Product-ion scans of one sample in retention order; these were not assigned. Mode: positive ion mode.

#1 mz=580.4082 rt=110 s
#Product m/z | int
522.3546 | 1000
580.4065 | 241
184.0731 | 124
504.3438 | 56

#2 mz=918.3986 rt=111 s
#Product m/z | int
918.3947 | 1000
638.1547 | 732
594.1674 | 105
656.1671 | 89
521.1379 | 48

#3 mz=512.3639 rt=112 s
#Product m/z | int
512.3610 | 1000
495.4017 | 324
184.0736 | 279
477.3946 | 234
327.2015 | 164
459.3830 | 151
185.0756 | 145
186.0786 | 117
441.3726 | 98
431.3908 | 94

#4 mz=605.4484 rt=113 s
#Product m/z | int
325.2104 | 1000
605.4393 | 494

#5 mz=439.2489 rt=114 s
#Product m/z | int
319.1935 | 1000
422.3549 | 810
439.2448 | 764
379.2125 | 270
240.1540 | 167
239.1488 | 147
267.2869 | 71
263.1252 | 70
133.0850 | 70
135.0799 | 65

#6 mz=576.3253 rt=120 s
#Product m/z | int
576.3256 | 1000
531.2736 | 343
88.1137 | 158
119.0857 | 143
263.1284 | 58
397.2009 | 53
133.0654 | 28
411.1799 | 27
307.1174 | 17
520.3466 | 12

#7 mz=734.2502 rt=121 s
#Product m/z | int
616.1747 | 1000
674.2276 | 178
638.1570 | 102
734.2476 | 74

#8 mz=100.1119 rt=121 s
#Product m/z | int
55.0568 | 1000
100.1143 | 795
83.0876 | 659
53.0450 | 63

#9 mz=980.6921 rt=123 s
#Product m/z | int
532.3355 | 1000
980.6912 | 336
616.1769 | 179
674.2282 | 90
473.2639 | 66

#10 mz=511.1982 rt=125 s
#Product m/z | int
184.0734 | 1000
493.3480 | 591
511.1967 | 496
185.0764 | 303
455.1354 | 232
104.1084 | 214
105.1118 | 65
124.9999 | 61
328.2946 | 53
86.0987 | 34

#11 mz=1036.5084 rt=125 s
#Product m/z | int
531.2729 | 1000
548.2994 | 453
1036.5068 | 373
397.2002 | 56
506.3589 | 43
119.0859 | 38
411.1788 | 33

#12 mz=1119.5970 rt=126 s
#Product m/z | int
589.3256 | 1000
631.3795 | 117
1119.5873 | 110
630.3794 | 50

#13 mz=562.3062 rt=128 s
#Product m/z | int
562.3021 | 1000
74.0979 | 118
545.4158 | 97
531.2687 | 87
441.2030 | 78
502.2532 | 72
527.4112 | 55
441.2175 | 37
502.2779 | 35
452.1636 | 34

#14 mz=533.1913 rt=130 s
#Product m/z | int
382.1836 | 1000
533.1909 | 632
474.2662 | 354
231.1742 | 306
161.0958 | 119
119.0873 | 68
473.2682 | 66
175.1111 | 46
104.1086 | 40
120.0902 | 32

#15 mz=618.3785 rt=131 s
#Product m/z | int
618.3767 | 1000
88.1132 | 236
559.1662 | 200
531.2695 | 26
500.1498 | 21
558.1619 | 21
545.1580 | 13
558.4440 | 12
339.2505 | 12
533.3579 | 12

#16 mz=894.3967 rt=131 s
#Product m/z | int
894.3945 | 1000
638.1559 | 923
594.1671 | 149
656.1660 | 124
521.1368 | 69

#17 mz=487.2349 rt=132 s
#Product m/z | int
487.2355 | 1000
235.1105 | 230
281.0708 | 193
444.2527 | 118
217.0993 | 98
151.0523 | 44
431.1703 | 17
427.2047 | 17
426.2378 | 15
200.1715 | 14

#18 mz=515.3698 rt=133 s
#Product m/z | int
515.3685 | 1000
265.1781 | 227
247.1686 | 174
273.1821 | 147
291.1926 | 81
456.3121 | 23
498.4189 | 17
434.4061 | 15
462.4000 | 13
455.1926 | 10

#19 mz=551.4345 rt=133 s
#Product m/z | int
534.1941 | 1000
295.1932 | 711
383.1863 | 694
551.4344 | 602
534.2889 | 317
382.1850 | 225
231.1757 | 101
232.1775 | 95
119.0868 | 66
120.0894 | 48

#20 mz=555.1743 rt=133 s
#Product m/z | int
555.1732 | 1000
404.1657 | 220

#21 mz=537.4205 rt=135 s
#Product m/z | int
537.4144 | 1000
520.4106 | 877
502.3907 | 311
277.2165 | 260
519.3941 | 234
348.2949 | 214
287.1593 | 205
279.2370 | 155
502.4107 | 138
221.1514 | 115

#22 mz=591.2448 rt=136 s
#Product m/z | int
591.2468 | 1000
59.0633 | 200
339.2520 | 158
532.2795 | 65
289.1443 | 36
531.1168 | 23
559.4016 | 22
531.1476 | 21
119.0852 | 19
474.2733 | 18

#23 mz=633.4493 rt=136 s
#Product m/z | int
616.1752 | 1000
633.4584 | 894
571.1774 | 62
557.1582 | 59
498.1504 | 39

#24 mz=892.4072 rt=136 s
#Product m/z | int
892.4030 | 1000
636.1631 | 771
616.1700 | 100
832.3122 | 57
654.1895 | 47
592.1796 | 45
830.2490 | 38
634.1492 | 33
654.1451 | 27

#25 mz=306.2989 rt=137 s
#Product m/z | int
107.0713 | 1000
289.2745 | 813
89.0616 | 377
306.3022 | 356
57.0713 | 44
219.1782 | 31
289.2378 | 30

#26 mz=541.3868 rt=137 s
#Product m/z | int
541.3842 | 1000
328.2054 | 827
327.2022 | 819
524.4251 | 379
133.0868 | 268
506.4228 | 209
89.0613 | 130
177.1126 | 105
437.1863 | 103
505.4219 | 81

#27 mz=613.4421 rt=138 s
#Product m/z | int
613.4410 | 1000
578.4869 | 730
596.4943 | 496
560.4739 | 416
436.3480 | 106
406.3766 | 101
392.3587 | 86
280.2365 | 68
526.3843 | 54
405.3762 | 42

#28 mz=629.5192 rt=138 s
#Product m/z | int
416.2567 | 1000
415.2528 | 742
133.0862 | 293
612.4807 | 239
177.1122 | 174
89.0609 | 129
178.1170 | 62
134.0890 | 59
221.1395 | 53
371.2311 | 42

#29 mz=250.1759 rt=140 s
#Product m/z | int
250.1772 | 1000
208.1802 | 160
166.1357 | 74
208.1446 | 53
233.1738 | 51
167.1402 | 43
101.0592 | 40
123.0806 | 30
208.1105 | 29
191.0678 | 28

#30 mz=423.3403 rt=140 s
#Product m/z | int
423.3446 | 1000
322.2135 | 642
321.2129 | 204
382.2399 | 111
405.3707 | 25

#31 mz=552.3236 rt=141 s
#Product m/z | int
552.3225 | 1000
511.1931 | 234
88.1137 | 205
535.2853 | 136
455.1406 | 118
184.0736 | 72
517.4243 | 72
535.3002 | 59
534.3452 | 52
511.2936 | 41

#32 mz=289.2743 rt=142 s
#Product m/z | int
254.2219 | 1000
123.1213 | 232
59.0629 | 161
97.0670 | 69

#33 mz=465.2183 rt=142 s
#Product m/z | int
235.1478 | 1000
331.1439 | 875
220.1246 | 395
223.1489 | 188
237.1619 | 141
361.1967 | 136
281.1055 | 103
403.2498 | 89
430.3363 | 88
293.3146 | 82

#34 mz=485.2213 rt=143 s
#Product m/z | int
485.2142 | 1000
429.1602 | 321
305.2251 | 198
365.2527 | 144
223.0536 | 113
321.2072 | 106
327.2254 | 105
373.0985 | 53
271.2079 | 43
324.3295 | 37

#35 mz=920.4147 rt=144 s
#Product m/z | int
920.4095 | 1000
638.1556 | 775
594.1671 | 104
656.1674 | 95
521.1375 | 53

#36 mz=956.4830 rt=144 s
#Product m/z | int
616.1740 | 1000
674.2257 | 426
956.4816 | 203

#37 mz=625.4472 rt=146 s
#Product m/z | int
625.4447 | 1000
524.3674 | 113
563.3220 | 37
526.3671 | 26
59.0653 | 26
343.1971 | 24
104.1068 | 20
184.0736 | 17
607.4157 | 15
506.3613 | 13

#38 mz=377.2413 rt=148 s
#Product m/z | int
377.2407 | 1000
336.1850 | 469
256.9614 | 157
294.1671 | 29
147.0247 | 28
274.9698 | 28
321.0313 | 24
214.9529 | 20
359.3076 | 19
359.3247 | 19

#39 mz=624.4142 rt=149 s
#Product m/z | int
624.4110 | 1000
562.3141 | 708
606.3940 | 402
506.2899 | 319
525.3577 | 184
525.3773 | 173
59.0622 | 161
524.3779 | 161
184.0729 | 143
589.4857 | 143

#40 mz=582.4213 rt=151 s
#Product m/z | int
524.3721 | 1000
582.4232 | 182
526.1846 | 140
184.0740 | 81
394.0933 | 60
522.2544 | 59
506.3533 | 57
337.0251 | 57
520.2770 | 46
520.2585 | 45

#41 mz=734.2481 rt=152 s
#Product m/z | int
616.1747 | 1000
638.1567 | 320
674.2261 | 198
734.2456 | 113
617.1872 | 36
521.1384 | 33
594.1771 | 30

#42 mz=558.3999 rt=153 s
#Product m/z | int
541.3719 | 1000
558.4001 | 551
455.2983 | 115
257.1726 | 41

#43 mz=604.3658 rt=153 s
#Product m/z | int
604.3621 | 1000
531.2717 | 205
74.0984 | 148
546.3500 | 140
487.2829 | 53
542.2421 | 28
119.0877 | 27
487.2652 | 27
263.1329 | 24
397.1931 | 20

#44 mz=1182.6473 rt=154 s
#Product m/z | int
546.3519 | 1000
1182.6511 | 438
546.4165 | 118
545.4159 | 88
617.1754 | 61
487.2739 | 47
616.1637 | 44
659.2952 | 38
546.2867 | 31

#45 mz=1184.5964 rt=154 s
#Product m/z | int
531.2729 | 1000
1184.5967 | 480
548.2989 | 140
397.2000 | 50
637.3058 | 43

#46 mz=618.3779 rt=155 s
#Product m/z | int
618.3742 | 1000
88.1137 | 235
559.1685 | 173
531.2742 | 127
119.0858 | 30
558.1584 | 24
340.2523 | 23
545.1478 | 17
88.0786 | 14

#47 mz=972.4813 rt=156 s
#Product m/z | int
637.3038 | 1000
654.3306 | 291
972.4772 | 208
581.2413 | 158
638.3084 | 119
655.3347 | 39

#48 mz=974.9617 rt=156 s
#Product m/z | int
637.3028 | 1000
659.2847 | 693
974.9548 | 684
654.3294 | 190
638.3103 | 159
581.2426 | 133
660.2898 | 84
639.3136 | 62
655.3372 | 49
966.4351 | 47

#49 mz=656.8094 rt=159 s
#Product m/z | int
639.3107 | 1000
637.3035 | 847
640.3144 | 489
616.1746 | 481
583.2463 | 413
581.2399 | 315
656.8087 | 247
584.2496 | 135
654.3298 | 115
582.2458 | 95

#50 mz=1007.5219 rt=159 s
#Product m/z | int
637.2990 | 1000
724.4101 | 754
369.2995 | 483
370.3004 | 384
654.3302 | 258
371.3053 | 238
947.5096 | 207
581.2434 | 152
616.1719 | 136
617.1776 | 115

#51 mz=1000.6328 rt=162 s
#Product m/z | int
364.3445 | 1000
1000.6290 | 731
151.0965 | 442
347.3162 | 381
618.1814 | 286
616.1824 | 275
617.1836 | 250
637.3013 | 104
661.2628 | 63
616.1611 | 51

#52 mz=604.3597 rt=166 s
#Product m/z | int
604.3611 | 1000
74.0988 | 203
531.2734 | 121
119.0860 | 21
546.3565 | 19
487.2732 | 16
544.3771 | 13
397.1985 | 13
568.4026 | 12
263.1262 | 8

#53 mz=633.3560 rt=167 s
#Product m/z | int
616.1764 | 1000
633.3578 | 140
571.1793 | 83
498.1511 | 60
557.1611 | 47
615.1642 | 30

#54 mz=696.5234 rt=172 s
#Product m/z | int
696.5225 | 1000
309.2793 | 377
636.1609 | 101
679.4948 | 100
581.5315 | 68
678.4077 | 32
636.4586 | 31
353.3045 | 20
638.3739 | 20
637.3401 | 16

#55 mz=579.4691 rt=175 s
#Product m/z | int
579.4741 | 1000
561.4855 | 204
519.2566 | 103
59.0639 | 95
534.2708 | 67
543.4697 | 50
519.2332 | 44
533.2726 | 44
476.2104 | 40
562.4829 | 26

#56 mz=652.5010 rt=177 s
#Product m/z | int
652.4938 | 1000
309.2791 | 413
635.4715 | 214
635.3211 | 136
543.1489 | 36
530.8804 | 35
635.2817 | 26
616.1711 | 25
558.1703 | 24
177.1040 | 21

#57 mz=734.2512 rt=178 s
#Product m/z | int
616.1769 | 1000
638.1576 | 325
674.2276 | 185
734.2545 | 76
594.1620 | 58
521.1425 | 38
617.1726 | 32

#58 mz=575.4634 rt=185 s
#Product m/z | int
575.4589 | 1000
557.4572 | 46
558.4297 | 20
539.4359 | 14
461.3514 | 11
521.4395 | 11
492.2619 | 7
279.2340 | 7
461.3608 | 6
543.3943 | 5

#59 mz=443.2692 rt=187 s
#Product m/z | int
323.2249 | 1000
443.2665 | 317
383.2445 | 252
309.2112 | 224
341.2377 | 39

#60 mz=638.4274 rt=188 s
#Product m/z | int
638.4196 | 1000
59.0634 | 182
621.2971 | 118
594.1636 | 49
621.3329 | 36
582.2302 | 35
621.4717 | 18
419.2300 | 15
593.3582 | 13
293.2088 | 13

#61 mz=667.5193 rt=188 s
#Product m/z | int
667.5170 | 1000
323.2251 | 540
607.4951 | 504
309.2093 | 164
383.2440 | 72
341.2344 | 22

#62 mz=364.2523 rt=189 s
#Product m/z | int
323.2244 | 1000
329.2956 | 722
347.3046 | 556
255.2581 | 89
328.2963 | 59
327.2862 | 46
254.2535 | 41
253.2535 | 39
346.3008 | 34

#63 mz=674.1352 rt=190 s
#Product m/z | int
614.1788 | 1000
616.1730 | 181
329.2413 | 176
674.1337 | 167
330.2465 | 122
638.1594 | 100
367.2795 | 42
594.1598 | 36
614.5116 | 36
368.2821 | 32

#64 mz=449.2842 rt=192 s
#Product m/z | int
367.2803 | 1000
449.2873 | 334
389.2583 | 233
104.9929 | 100
315.2211 | 89
59.0636 | 62
413.3360 | 35

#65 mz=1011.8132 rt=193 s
#Product m/z | int
1011.8082 | 1000
667.5186 | 852
727.5347 | 133
309.2091 | 43
383.2529 | 42

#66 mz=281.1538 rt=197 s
#Product m/z | int
281.1541 | 1000
251.1070 | 203
265.1194 | 117
266.1288 | 68
197.0972 | 26
198.1281 | 14
239.1408 | 12
180.0909 | 11
84.0834 | 7
198.0898 | 7

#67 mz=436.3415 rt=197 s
#Product m/z | int
436.3469 | 1000
149.0246 | 425
391.2860 | 374
419.3121 | 209
261.1482 | 101
279.1605 | 95
88.1139 | 67
167.0303 | 54
395.2959 | 47
274.1142 | 39

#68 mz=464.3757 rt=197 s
#Product m/z | int
74.0988 | 1000
446.3630 | 182
446.3910 | 156
429.3812 | 153
223.0618 | 129
171.1373 | 81
207.0292 | 71
341.0013 | 68
447.1105 | 52
428.3689 | 51

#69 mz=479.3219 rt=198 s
#Product m/z | int
88.1143 | 1000
479.3267 | 844
89.1180 | 201
59.0629 | 178
421.2345 | 83

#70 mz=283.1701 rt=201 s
#Product m/z | int
283.1687 | 1000
121.0650 | 337
227.1065 | 150
114.9616 | 138
267.1375 | 104
239.1068 | 76
171.0247 | 55
175.1110 | 36
225.0905 | 28
209.0911 | 26

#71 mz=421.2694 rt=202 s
#Product m/z | int
421.2744 | 1000
386.3346 | 887
169.0259 | 596
404.3440 | 455
113.0003 | 208
338.9743 | 96
59.0611 | 53
403.3571 | 52
385.3389 | 51
338.2250 | 48

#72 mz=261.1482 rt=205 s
#Product m/z | int
98.9773 | 1000
220.0244 | 793
159.0310 | 725
99.9848 | 566
201.0660 | 506
201.0169 | 449
160.0378 | 440
139.0080 | 421
141.0062 | 377
158.9960 | 350

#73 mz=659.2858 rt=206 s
#Product m/z | int
659.2893 | 1000
618.1775 | 461
617.1739 | 48
553.2622 | 24
639.1622 | 21
133.0885 | 18

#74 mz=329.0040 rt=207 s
#Product m/z | int
329.0034 | 1000
98.9859 | 753
252.9975 | 505
174.9923 | 303
312.1528 | 220
176.9922 | 197
247.0114 | 184
250.9971 | 136
312.2888 | 110
255.1180 | 100

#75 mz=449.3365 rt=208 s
#Product m/z | int
449.3317 | 1000
59.0635 | 642
279.2356 | 38
417.3112 | 31

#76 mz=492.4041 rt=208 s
#Product m/z | int
102.1288 | 1000
475.2953 | 529
492.4047 | 462
363.1701 | 382
433.2681 | 281
419.2349 | 233
251.0465 | 164
307.1090 | 97
163.0154 | 89
101.1128 | 75

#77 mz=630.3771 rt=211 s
#Product m/z | int
630.3753 | 1000
531.2753 | 417
100.1119 | 101
119.0880 | 69
397.2002 | 53
133.0674 | 41
570.1623 | 33
411.1778 | 21
535.3076 | 20
263.1302 | 19

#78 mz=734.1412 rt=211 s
#Product m/z | int
616.1746 | 1000
638.1550 | 383
734.1409 | 356
674.2283 | 222
594.1692 | 81
521.1440 | 47
656.1708 | 33

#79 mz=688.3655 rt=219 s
#Product m/z | int
688.3632 | 1000
671.3434 | 822
551.2803 | 533
503.3051 | 425
391.2823 | 365
431.2279 | 278
549.2720 | 194
149.0216 | 143
285.1685 | 117
133.0859 | 111

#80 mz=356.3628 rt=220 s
#Product m/z | int
59.0647 | 1000
339.3239 | 737
356.3589 | 697
227.1260 | 362
298.3156 | 144
88.1137 | 121
283.1719 | 117
165.0898 | 95
321.3176 | 91
253.1345 | 84

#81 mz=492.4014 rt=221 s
#Product m/z | int
102.1286 | 1000
492.4015 | 675
475.2964 | 376
363.1707 | 370
307.1111 | 191
419.2344 | 179
433.2684 | 105
251.0488 | 93
101.1121 | 63
411.0977 | 52

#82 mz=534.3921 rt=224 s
#Product m/z | int
88.1140 | 1000
439.1295 | 791
499.3948 | 262
397.0531 | 251
517.2440 | 229
143.1199 | 221
383.1942 | 197
517.2005 | 191
517.2272 | 172
273.1218 | 166

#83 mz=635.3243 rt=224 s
#Product m/z | int
635.3259 | 1000
618.1817 | 717
579.2590 | 288
523.1952 | 173
617.1918 | 90
573.1886 | 74
616.1766 | 61
219.1806 | 59
411.0866 | 48
617.1736 | 48

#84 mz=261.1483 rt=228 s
#Product m/z | int
98.9773 | 1000
140.0025 | 557
159.9988 | 534
99.9798 | 434
244.1193 | 427
220.0944 | 357
160.0371 | 325
158.9992 | 283
244.1953 | 201
156.9785 | 161

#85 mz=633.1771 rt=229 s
#Product m/z | int
616.1739 | 1000
633.1716 | 564
571.1758 | 177
498.1484 | 134
557.1675 | 58
615.1663 | 53
555.1476 | 45
560.1470 | 41

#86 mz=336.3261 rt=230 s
#Product m/z | int
336.3234 | 1000
319.2956 | 538
301.2979 | 186
128.1105 | 92
318.1906 | 73
81.0781 | 64
184.1750 | 55
319.2652 | 55
301.1525 | 53
294.1566 | 53

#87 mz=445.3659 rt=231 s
#Product m/z | int
427.3558 | 1000
445.3642 | 655
165.0898 | 383
345.2833 | 85
205.1253 | 74
399.3276 | 38
231.1395 | 35
219.1404 | 34

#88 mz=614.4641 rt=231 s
#Product m/z | int
555.1669 | 1000
177.0915 | 679
496.1497 | 198
429.2314 | 109
415.2290 | 103
495.1487 | 98
537.8759 | 69
563.3408 | 54
299.2531 | 52
280.2347 | 50

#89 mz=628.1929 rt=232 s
#Product m/z | int
371.1004 | 1000
355.0686 | 977
628.1924 | 788
445.1165 | 330
223.0637 | 266
281.0508 | 215
267.0004 | 198
341.0154 | 196
429.0900 | 186
297.0820 | 95

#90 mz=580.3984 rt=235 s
#Product m/z | int
563.3679 | 1000
119.0859 | 366
562.4907 | 84
443.2811 | 56
440.1348 | 47
133.0639 | 30

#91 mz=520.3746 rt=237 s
#Product m/z | int
520.3737 | 1000
348.3607 | 174
366.3767 | 111
502.3639 | 67
503.3060 | 48
414.2488 | 27
130.1576 | 18
460.8258 | 12
446.3345 | 12
443.2745 | 12

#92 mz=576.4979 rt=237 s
#Product m/z | int
576.4932 | 1000
559.4722 | 902
279.2320 | 580
541.4650 | 130
523.4552 | 44

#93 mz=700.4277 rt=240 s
#Product m/z | int
700.4288 | 1000
640.1638 | 742
638.1556 | 134
596.1722 | 95
523.1397 | 93
639.1577 | 77
658.1666 | 60
616.1649 | 55
602.5253 | 52
594.1554 | 51

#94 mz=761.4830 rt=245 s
#Product m/z | int
761.4841 | 1000
219.1748 | 776
744.4541 | 103
614.1833 | 96
179.1066 | 34
184.0727 | 29
688.4008 | 29
616.1762 | 27

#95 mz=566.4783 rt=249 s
#Product m/z | int
566.4739 | 1000
369.3512 | 477
88.1131 | 212
479.3683 | 67
548.3815 | 49
415.2784 | 27
531.4408 | 21
461.3711 | 20
189.1628 | 15
548.3641 | 15

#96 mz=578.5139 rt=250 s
#Product m/z | int
561.4822 | 1000
543.4766 | 262
479.3713 | 87
279.2302 | 44
435.3364 | 40
525.4652 | 40
405.3725 | 34

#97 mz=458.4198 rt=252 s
#Product m/z | int
88.1136 | 1000
458.4161 | 749
398.2950 | 161
441.3364 | 132
441.2431 | 113
441.3736 | 102
423.3853 | 92
417.2767 | 92
441.3917 | 79
286.1672 | 73

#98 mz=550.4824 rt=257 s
#Product m/z | int
550.4799 | 1000
88.1134 | 297
463.3794 | 39
533.4585 | 39
490.2578 | 29
515.4432 | 29
497.4295 | 21
533.3879 | 14
445.3562 | 11
463.3195 | 10

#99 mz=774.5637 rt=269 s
#Product m/z | int
774.5557 | 1000
756.5498 | 905
184.0732 | 214

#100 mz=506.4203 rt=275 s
#Product m/z | int
506.4193 | 1000
88.1142 | 894
377.0917 | 278
433.1555 | 257
489.2200 | 250
488.4317 | 67
88.0766 | 50
489.2003 | 44
321.0239 | 36
279.1098 | 34

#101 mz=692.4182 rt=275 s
#Product m/z | int
692.4171 | 1000
632.1727 | 490
605.3157 | 107
88.1129 | 82
614.1560 | 69
605.2941 | 30
643.3168 | 24
617.1580 | 23
184.0741 | 21
577.5023 | 15

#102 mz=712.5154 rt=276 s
#Product m/z | int
712.5107 | 1000
88.1145 | 129
621.2945 | 30
694.3583 | 26
694.3399 | 24
643.3007 | 20
89.1194 | 18
694.3861 | 16
617.1650 | 15
616.1766 | 15

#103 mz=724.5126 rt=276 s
#Product m/z | int
724.5067 | 1000
623.3140 | 816
683.2310 | 693
102.1291 | 583
621.3087 | 364
622.3117 | 340
103.1319 | 226
104.0731 | 168
103.0885 | 127
567.2578 | 119

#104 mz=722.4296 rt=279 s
#Product m/z | int
722.4212 | 1000
621.3082 | 835
102.1290 | 229
509.1817 | 74
565.2452 | 49

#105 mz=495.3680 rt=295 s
#Product m/z | int
419.3520 | 1000
495.3638 | 709
413.2666 | 520
153.0533 | 198
125.0604 | 73
328.2697 | 42
454.3539 | 40
59.0596 | 40

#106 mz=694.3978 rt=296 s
#Product m/z | int
694.4003 | 1000
579.5333 | 562
74.0997 | 79
253.2499 | 26
677.3736 | 25

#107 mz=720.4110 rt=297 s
#Product m/z | int
720.4133 | 1000
184.0733 | 112
100.1131 | 61
466.3512 | 59
621.3015 | 39
465.3438 | 37
616.1875 | 20
617.1739 | 18
660.1462 | 14
702.5562 | 13

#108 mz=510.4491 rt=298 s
#Product m/z | int
510.4485 | 1000
469.3881 | 329
88.1144 | 211
423.3440 | 61
451.3870 | 57
283.1777 | 53
419.3526 | 39
475.4447 | 38
493.4527 | 35
417.4001 | 29

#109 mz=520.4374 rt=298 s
#Product m/z | int
520.4330 | 1000
88.1142 | 629
102.1281 | 85
503.3260 | 61
503.3029 | 42
503.2886 | 38
503.4154 | 31
488.4036 | 23

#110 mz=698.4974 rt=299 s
#Product m/z | int
638.1605 | 1000
698.4950 | 752
594.1675 | 186
521.1351 | 148
656.1714 | 138
657.2994 | 99
653.4625 | 70
657.2814 | 32

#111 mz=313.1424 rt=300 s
#Product m/z | int
149.0223 | 1000
91.0556 | 758
313.1469 | 507
205.0863 | 328
296.1801 | 81
212.1301 | 64
296.2256 | 38
239.0699 | 34
214.1366 | 32

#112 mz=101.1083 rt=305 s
#Product m/z | int
101.1087 | 1000
59.0626 | 410
56.0609 | 119
60.0482 | 113
84.0884 | 97
55.0572 | 56
53.0395 | 19
55.0667 | 15

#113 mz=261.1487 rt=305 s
#Product m/z | int
158.9959 | 1000
98.9755 | 783
141.0089 | 684
99.9805 | 523
159.9957 | 495
160.0399 | 321
244.1627 | 288
140.0000 | 273
114.0613 | 197
159.0360 | 174

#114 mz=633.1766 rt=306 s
#Product m/z | int
616.1754 | 1000
633.1765 | 606
571.1778 | 204
498.1493 | 196
615.1728 | 57
605.1535 | 51
542.1393 | 50
557.1650 | 46
555.1313 | 43
556.1302 | 36

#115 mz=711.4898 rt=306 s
#Product m/z | int
615.1799 | 1000
88.1157 | 454
59.0626 | 392
542.1398 | 375
59.0694 | 83

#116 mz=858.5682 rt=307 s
#Product m/z | int
858.5731 | 1000
673.5168 | 275
283.0175 | 47
59.0599 | 35
814.5511 | 30
698.5125 | 21
598.4865 | 19
184.0790 | 14

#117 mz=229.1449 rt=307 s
#Product m/z | int
127.0905 | 1000
187.1435 | 928
187.0969 | 642
194.1692 | 582
128.9574 | 474
55.0572 | 465
210.9910 | 455
133.1005 | 361
128.0669 | 354
212.1273 | 304

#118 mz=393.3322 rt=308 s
#Product m/z | int
393.3338 | 1000
150.0259 | 214
149.0230 | 196
151.0288 | 104
167.0314 | 38
280.1627 | 30
168.0368 | 29
169.0406 | 25
281.1669 | 21
57.0737 | 13

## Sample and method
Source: Homo sapiens
Method: positive mode
Clinical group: Sudden Infant Death Syndrome
Material: postmortem serum
Data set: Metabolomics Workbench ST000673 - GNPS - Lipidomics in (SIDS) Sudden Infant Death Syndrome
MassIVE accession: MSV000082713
